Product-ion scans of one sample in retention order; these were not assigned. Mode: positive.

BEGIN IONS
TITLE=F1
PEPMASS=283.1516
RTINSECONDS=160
83.0911 16
85.0652 16
137.0566 16
138.9894 16
139.1137 25
145.1212 17
167.1377 16
223.0940 37
224.1060 16
248.2555 16
262.0938 15
265.1433 29
281.1649 17
283.1512 100
END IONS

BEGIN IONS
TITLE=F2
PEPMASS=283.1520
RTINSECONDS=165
120.0908 17
145.0158 17
145.1020 21
151.0283 18
167.1082 19
186.1120 20
224.0852 21
225.1131 20
225.1578 17
249.0643 19
265.1434 24
273.0160 18
275.0663 18
283.1512 100
END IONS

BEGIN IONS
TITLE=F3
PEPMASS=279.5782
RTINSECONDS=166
143.0057 27
149.0221 37
149.1020 25
181.0884 28
185.0796 71
197.0792 25
217.9849 26
243.0147 30
259.0659 100
259.1700 29
263.0971 25
268.0263 29
268.0712 86
277.0787 27
END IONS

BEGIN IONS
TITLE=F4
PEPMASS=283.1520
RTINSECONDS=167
99.0478 19
109.0295 12
135.1238 13
145.1020 12
197.1855 14
224.9848 14
229.1187 15
241.0695 15
245.0740 18
261.0842 15
265.1381 31
281.0731 14
281.1031 14
283.1533 100
END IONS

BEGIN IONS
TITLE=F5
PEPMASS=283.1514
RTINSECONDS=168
85.1037 15
127.0401 12
127.1522 10
139.1128 10
140.1143 12
151.0772 11
167.1049 19
223.0949 13
223.2052 10
241.1466 13
265.1405 18
272.1888 11
281.1322 20
283.1512 100
END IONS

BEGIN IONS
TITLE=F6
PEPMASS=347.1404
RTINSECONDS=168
153.0572 28
154.0639 24
183.0761 21
185.0813 100
186.0782 24
187.0920 25
211.0746 90
212.0774 36
251.1099 25
253.0836 20
275.1045 39
293.1153 40
311.1267 42
328.2090 26
END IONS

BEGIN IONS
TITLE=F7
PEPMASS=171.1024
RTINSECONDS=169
79.0532 50
84.9607 47
111.0837 45
117.0709 55
122.0288 60
135.0798 49
147.0482 55
148.0189 46
153.0875 57
155.1136 45
159.0705 51
160.0597 60
161.0623 53
171.1053 100
END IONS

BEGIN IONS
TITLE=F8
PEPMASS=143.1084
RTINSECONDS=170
83.0221 21
84.9606 30
97.1021 25
97.9743 34
98.9962 34
101.0221 30
102.0336 37
102.0658 15
116.9633 44
125.0625 12
125.0971 37
125.9894 32
131.0347 33
143.1075 100
END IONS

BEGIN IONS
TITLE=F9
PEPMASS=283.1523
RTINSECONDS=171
97.0662 12
97.1046 10
99.0450 19
99.0813 10
159.1154 13
190.0926 10
213.1513 10
245.0925 11
245.7652 10
251.0881 17
265.1422 20
266.1442 14
267.1497 14
283.1517 100
END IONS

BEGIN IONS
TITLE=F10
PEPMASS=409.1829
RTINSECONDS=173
115.0428 16
153.0236 17
153.0977 15
179.1434 16
180.0519 15
225.1127 15
226.1104 20
231.0757 21
251.1287 17
338.1638 16
381.1625 19
391.0807 16
407.2181 17
409.1803 100
END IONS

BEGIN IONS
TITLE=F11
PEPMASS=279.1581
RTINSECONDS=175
97.0987 73
111.1172 51
123.0830 53
139.0433 61
149.0247 100
178.0647 56
205.0879 54
232.0832 54
234.1289 56
235.2009 54
244.1614 53
250.0850 58
263.1455 52
273.1375 54
END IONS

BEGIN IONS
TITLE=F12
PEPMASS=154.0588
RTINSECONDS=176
83.0820 18
93.0688 21
99.0438 18
111.0789 22
113.9646 22
121.0513 43
123.0168 19
124.9892 20
136.0450 23
136.0705 18
137.0974 19
142.0648 26
152.0414 26
154.0603 100
END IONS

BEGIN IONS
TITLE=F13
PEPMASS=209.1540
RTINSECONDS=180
85.0670 30
121.0338 24
133.1025 34
136.9974 24
149.1007 25
151.1092 41
153.0915 46
153.1318 27
164.0705 24
166.1206 24
173.1343 37
175.1165 26
192.1374 27
209.1508 100
END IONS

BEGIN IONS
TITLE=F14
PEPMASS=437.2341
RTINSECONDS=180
97.0321 7
97.0654 12
197.0514 8
199.0770 8
219.1046 7
223.0957 7
226.1043 12
237.0857 11
237.1071 16
254.0999 12
287.0335 8
320.1023 9
417.1660 7
437.2341 100
END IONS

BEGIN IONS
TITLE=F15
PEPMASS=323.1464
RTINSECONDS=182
74.9884 17
167.0484 16
190.0982 18
200.1078 16
201.0651 19
205.0367 25
233.0078 21
236.1134 18
253.0553 18
255.0667 16
265.2541 30
288.1293 17
291.0760 20
323.1445 100
END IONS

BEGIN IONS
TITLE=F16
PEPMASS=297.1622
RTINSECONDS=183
107.0494 59
111.0795 42
123.0785 51
133.0634 40
157.0888 44
167.1075 41
194.0795 42
211.0748 100
239.1235 45
239.2385 70
241.0848 60
257.2508 69
263.1343 63
267.1092 46
END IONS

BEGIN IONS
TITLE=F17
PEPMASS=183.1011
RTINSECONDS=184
95.0894 29
97.9725 34
117.0321 27
123.0453 31
133.0610 26
137.0982 29
141.8728 29
142.0646 28
155.0743 28
160.9309 31
164.0530 33
165.0960 48
165.1318 31
183.0995 100
END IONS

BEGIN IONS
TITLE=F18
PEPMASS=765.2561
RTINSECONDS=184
171.1144 32
183.1001 40
206.0967 33
213.1018 32
216.0869 32
249.1104 46
337.1660 34
397.1851 34
424.1582 33
534.2477 33
580.5967 33
603.2037 47
638.1754 32
765.2560 100
END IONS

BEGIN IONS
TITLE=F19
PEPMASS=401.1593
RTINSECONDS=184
190.1309 22
196.1815 24
211.0608 23
240.0886 24
243.0983 25
249.1098 27
265.1501 24
306.1313 24
320.1000 100
321.1674 23
343.1166 35
361.1862 23
399.1454 36
399.1910 27
END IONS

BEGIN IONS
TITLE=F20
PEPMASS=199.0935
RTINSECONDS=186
93.0744 21
97.1025 16
99.0852 21
108.0199 20
125.0980 20
134.1030 19
154.1246 16
157.0780 18
165.0475 17
172.0336 18
178.1149 16
181.0801 17
187.0785 18
199.0938 100
END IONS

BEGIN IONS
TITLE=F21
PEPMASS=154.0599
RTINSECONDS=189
93.8875 12
95.0847 20
97.9920 12
99.0457 13
113.9652 18
121.0464 19
126.9706 11
127.0349 52
128.0413 11
129.0453 11
136.0890 14
141.0502 18
143.0426 15
154.0603 100
END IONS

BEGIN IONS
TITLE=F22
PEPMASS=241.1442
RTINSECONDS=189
97.0273 61
97.1064 62
99.0439 65
107.0876 87
125.0965 82
141.0925 100
151.1113 64
161.1404 76
207.1427 63
208.0904 79
210.0772 66
212.0874 64
220.0767 65
224.9936 68
END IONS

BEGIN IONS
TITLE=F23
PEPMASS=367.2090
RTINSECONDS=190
107.0889 21
131.0848 12
161.0824 13
165.0221 13
209.1542 13
218.1303 18
236.1415 13
252.1198 12
303.0539 13
307.1479 18
337.1772 14
349.1975 18
365.1987 20
367.2068 100
END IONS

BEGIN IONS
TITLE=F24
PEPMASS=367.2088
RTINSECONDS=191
143.0236 17
193.1582 16
196.1036 16
214.0636 17
220.0678 21
236.0795 21
236.1418 21
240.1380 16
257.0777 18
265.9277 15
311.0905 19
333.2135 17
365.1962 29
367.2114 100
END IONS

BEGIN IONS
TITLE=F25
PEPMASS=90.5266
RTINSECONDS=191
79.0195 100
83.0058 34
88.0203 50
END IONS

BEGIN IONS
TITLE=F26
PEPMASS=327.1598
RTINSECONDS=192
125.1015 33
143.0925 33
149.0945 36
155.1010 37
241.0939 34
267.2700 44
285.2785 52
291.1977 100
299.0629 33
303.0745 32
309.1734 32
325.1660 40
325.1941 38
327.1564 72
END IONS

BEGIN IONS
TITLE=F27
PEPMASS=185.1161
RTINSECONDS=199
98.9726 66
99.0596 67
107.0828 51
124.9947 47
126.0672 47
145.1030 55
153.0549 54
161.0118 50
163.1131 93
167.1074 56
169.0896 54
173.9949 56
181.1284 61
185.1151 100
END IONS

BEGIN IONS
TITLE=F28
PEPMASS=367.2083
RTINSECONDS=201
99.0452 13
112.0475 10
127.1118 12
171.1171 10
205.0878 12
236.1413 14
255.1054 12
265.1528 14
309.1652 15
335.1944 10
347.1897 10
350.2051 15
365.1938 29
367.2089 100
END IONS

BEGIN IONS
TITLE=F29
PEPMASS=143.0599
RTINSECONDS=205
84.9570 36
97.0262 49
97.1001 39
97.9684 80
107.0869 39
111.0815 36
116.9633 21
124.9892 76
125.0692 20
125.0972 100
128.9947 30
132.0517 42
138.9987 39
141.0524 38
END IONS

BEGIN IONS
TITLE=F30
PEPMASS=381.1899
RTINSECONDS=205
123.0410 40
125.0603 31
149.1019 31
166.0976 32
182.1170 31
193.0871 31
195.1284 30
211.0948 38
248.1385 41
249.1488 35
269.0491 33
350.7036 30
379.1753 82
381.1901 100
END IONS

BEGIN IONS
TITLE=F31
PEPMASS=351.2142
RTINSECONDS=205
139.0925 17
143.1473 18
167.0756 18
179.1060 17
183.1056 28
219.0221 17
268.0965 17
279.1338 25
293.1347 24
319.0928 32
335.1914 23
349.1565 18
349.2002 18
351.2100 100
END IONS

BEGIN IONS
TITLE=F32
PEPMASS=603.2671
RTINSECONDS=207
137.0602 16
167.0679 20
209.0501 25
209.0802 19
227.0585 29
228.0616 24
245.0716 20
265.1075 30
267.1202 18
293.1926 17
325.0878 16
349.1641 19
415.1635 100
416.1666 40
END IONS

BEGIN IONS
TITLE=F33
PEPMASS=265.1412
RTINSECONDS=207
139.1136 17
145.0661 15
146.0735 9
158.0714 10
173.0578 17
189.1238 11
191.1040 8
193.1086 9
200.0909 11
205.0871 15
205.1313 9
209.1168 23
231.1347 11
265.1416 100
END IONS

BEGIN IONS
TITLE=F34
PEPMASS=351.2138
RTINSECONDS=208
155.1086 30
165.1269 28
182.9766 40
183.0985 29
185.1261 36
193.1218 27
235.0929 51
237.1109 36
262.1034 27
313.2157 29
333.1953 33
341.1109 33
349.2033 36
351.2124 100
END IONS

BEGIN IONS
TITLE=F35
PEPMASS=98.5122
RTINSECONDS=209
80.9450 100
END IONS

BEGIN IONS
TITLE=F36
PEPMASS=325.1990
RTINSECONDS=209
97.0641 40
109.0636 54
137.0661 42
163.0742 49
167.0817 36
181.0552 42
191.1431 58
209.1517 37
215.1062 40
243.1077 38
285.2766 45
288.0684 38
309.1772 53
325.1964 100
END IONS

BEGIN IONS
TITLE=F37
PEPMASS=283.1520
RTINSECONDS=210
89.0586 14
93.0707 19
95.0915 17
112.1232 15
129.0602 15
145.1034 17
165.0476 16
192.0905 17
247.1321 26
264.1219 19
265.1697 24
274.1865 16
281.1746 21
283.1508 100
END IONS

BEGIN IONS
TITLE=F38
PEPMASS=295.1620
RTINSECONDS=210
99.0482 18
105.0721 21
121.0388 25
123.0820 20
133.0671 33
153.0916 33
171.1207 18
217.1726 18
223.8233 19
249.1458 26
277.1564 35
278.1565 29
293.1314 25
295.1648 100
END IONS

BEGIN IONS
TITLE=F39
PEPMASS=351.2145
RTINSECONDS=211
107.0466 10
121.1005 7
149.0680 7
192.0052 8
202.1066 7
211.0842 8
293.1316 7
333.1767 10
333.2080 10
333.2923 9
335.2221 8
349.1516 8
349.1967 21
351.2130 100
END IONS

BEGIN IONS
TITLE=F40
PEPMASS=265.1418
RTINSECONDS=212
95.0867 22
100.0852 26
107.0869 24
143.0927 32
190.0598 29
203.0800 23
206.0913 28
209.1185 22
216.1076 22
229.1397 42
239.0581 22
249.1415 37
255.1023 22
265.1404 100
END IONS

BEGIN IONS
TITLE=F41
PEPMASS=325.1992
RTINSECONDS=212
98.9785 16
109.1010 26
116.0729 18
119.0938 17
123.0807 23
137.1394 16
139.0729 17
147.0819 26
181.0469 22
261.8492 17
285.2736 28
289.1624 26
323.1830 37
325.1995 100
END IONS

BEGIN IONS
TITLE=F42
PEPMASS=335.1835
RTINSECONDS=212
75.0469 19
127.0782 21
145.0900 33
149.1360 17
174.1051 16
185.0423 17
209.0844 16
210.1148 19
214.1132 17
227.0770 17
249.1396 18
293.0907 17
333.1692 25
335.1793 100
END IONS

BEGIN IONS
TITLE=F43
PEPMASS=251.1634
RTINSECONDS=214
125.0937 70
130.1239 67
144.0001 55
166.1529 60
175.1165 50
181.0215 47
187.0298 50
191.0203 49
195.1041 53
200.1050 57
210.0543 50
233.1504 100
237.0460 49
251.1627 88
END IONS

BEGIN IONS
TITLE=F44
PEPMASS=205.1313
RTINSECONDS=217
87.0402 12
139.0480 13
141.0925 15
143.0831 13
148.0962 14
163.0336 16
173.8323 13
174.0132 15
177.0501 14
178.1222 19
179.0395 13
181.0187 15
194.0362 15
205.1329 100
END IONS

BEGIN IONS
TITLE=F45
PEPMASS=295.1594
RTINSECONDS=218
93.0707 36
121.0411 45
175.1112 33
176.0911 29
205.1305 33
209.0527 31
218.1434 30
255.0355 31
264.1090 33
274.0823 32
275.2046 32
277.1558 100
278.1509 31
279.1696 31
END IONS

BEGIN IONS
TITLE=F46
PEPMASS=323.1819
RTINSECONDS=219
107.0827 27
109.0655 34
125.0950 29
159.1153 26
176.0884 21
202.1093 22
213.1135 21
244.1006 21
260.1660 24
263.1245 22
285.2779 23
307.1862 26
321.1657 24
323.1821 100
END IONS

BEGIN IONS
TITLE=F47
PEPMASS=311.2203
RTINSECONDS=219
107.0869 67
109.0637 70
125.0944 71
127.0774 82
132.0928 94
155.1011 64
157.1006 59
169.0878 78
212.1569 59
249.2586 62
277.1405 68
292.1960 70
309.1747 62
311.2188 100
END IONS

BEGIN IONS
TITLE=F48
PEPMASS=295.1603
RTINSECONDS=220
98.0727 30
114.0958 28
137.0989 31
148.1221 27
153.0923 41
195.1034 29
204.1152 27
223.0704 33
261.1610 26
277.1563 36
278.1605 41
288.1965 26
293.1687 41
295.1597 100
END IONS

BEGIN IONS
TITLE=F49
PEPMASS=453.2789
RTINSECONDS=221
184.0735 17
219.0927 16
242.1817 14
254.1038 15
279.1207 23
282.1704 21
285.1839 15
297.1751 14
408.1722 16
434.2195 17
451.1751 25
451.2295 48
451.2659 45
453.2779 100
END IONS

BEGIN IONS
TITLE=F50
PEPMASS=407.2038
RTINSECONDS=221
85.0663 29
151.0624 18
207.1341 19
229.1335 21
233.1533 19
234.0983 21
238.1121 19
273.2490 21
276.2014 20
335.1565 19
370.2344 19
389.1917 19
405.1942 30
407.2024 100
END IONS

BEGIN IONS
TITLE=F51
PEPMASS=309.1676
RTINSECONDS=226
99.0834 16
145.1023 24
149.0947 16
151.0788 23
163.1098 22
190.7923 16
192.1209 19
249.1472 17
251.1266 22
273.1867 18
275.2090 27
284.1897 16
307.1590 19
309.1668 100
END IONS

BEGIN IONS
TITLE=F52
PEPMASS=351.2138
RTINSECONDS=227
99.0497 10
133.0657 9
135.0798 14
137.0905 9
141.0902 9
237.0490 10
263.1343 9
267.1097 10
281.1063 9
333.2066 15
341.1754 10
349.1563 15
349.1981 25
351.2137 100
END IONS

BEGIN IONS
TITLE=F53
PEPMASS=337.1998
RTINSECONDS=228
137.0998 41
152.1101 26
194.7836 22
198.1525 22
202.1184 19
223.0388 20
227.1249 20
251.1361 19
281.1963 22
317.9906 21
319.1686 24
319.2112 25
335.1826 25
337.1964 100
END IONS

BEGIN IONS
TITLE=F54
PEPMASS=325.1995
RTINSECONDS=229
137.0556 43
139.0762 45
173.0496 41
173.1385 41
177.1666 41
191.1083 56
211.1506 37
223.2111 38
236.0951 57
289.1763 38
307.1895 56
323.1574 47
323.1862 47
325.1985 100
END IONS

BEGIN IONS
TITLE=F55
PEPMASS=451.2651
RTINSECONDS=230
167.1075 13
183.1039 16
210.1292 10
239.0912 16
254.0999 14
279.1720 12
281.1897 12
353.6886 10
389.2273 11
433.2560 10
435.2326 13
435.2730 14
449.2491 15
451.2661 100
END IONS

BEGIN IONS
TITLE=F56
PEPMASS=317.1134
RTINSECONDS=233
107.0486 58
133.0519 26
175.9962 26
181.0535 32
185.0414 40
227.1116 25
231.0182 34
251.0980 42
260.0914 25
281.1747 25
283.1631 35
291.0385 28
315.1472 25
317.1120 100
END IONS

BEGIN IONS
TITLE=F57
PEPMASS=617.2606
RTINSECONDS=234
107.0499 28
127.0804 16
131.0885 23
265.1473 51
301.2089 16
349.1957 16
351.2093 18
383.2184 16
426.2289 18
480.2998 18
565.2942 17
615.2495 23
615.3461 20
617.2539 100
END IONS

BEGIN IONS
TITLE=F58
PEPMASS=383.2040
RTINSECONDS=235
99.0458 36
123.0408 45
124.0531 33
133.1093 31
175.0639 30
175.1323 30
181.1276 45
212.1744 31
223.1131 35
229.1276 31
286.1484 31
381.1862 49
381.2271 61
383.2061 100
END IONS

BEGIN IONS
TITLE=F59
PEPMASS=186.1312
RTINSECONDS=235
89.0455 20
93.0726 17
99.0675 19
109.1000 14
110.0323 14
111.0837 15
124.0464 15
126.1030 14
127.0924 39
145.1025 21
163.1144 100
164.1173 22
169.1180 20
186.1332 66
END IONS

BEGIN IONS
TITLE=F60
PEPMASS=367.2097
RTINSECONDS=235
99.0450 21
117.0946 36
125.0927 19
127.0814 19
137.0998 20
148.1108 19
167.1178 19
195.1001 23
249.1092 22
308.1070 20
349.1952 24
365.1931 63
365.2444 20
367.2083 100
END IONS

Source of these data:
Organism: Homo sapiens
Instrument: maXis
Preparation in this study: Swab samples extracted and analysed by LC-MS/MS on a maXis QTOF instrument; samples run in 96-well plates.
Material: skin of right hand
Title: Amazon skin and environmental samples
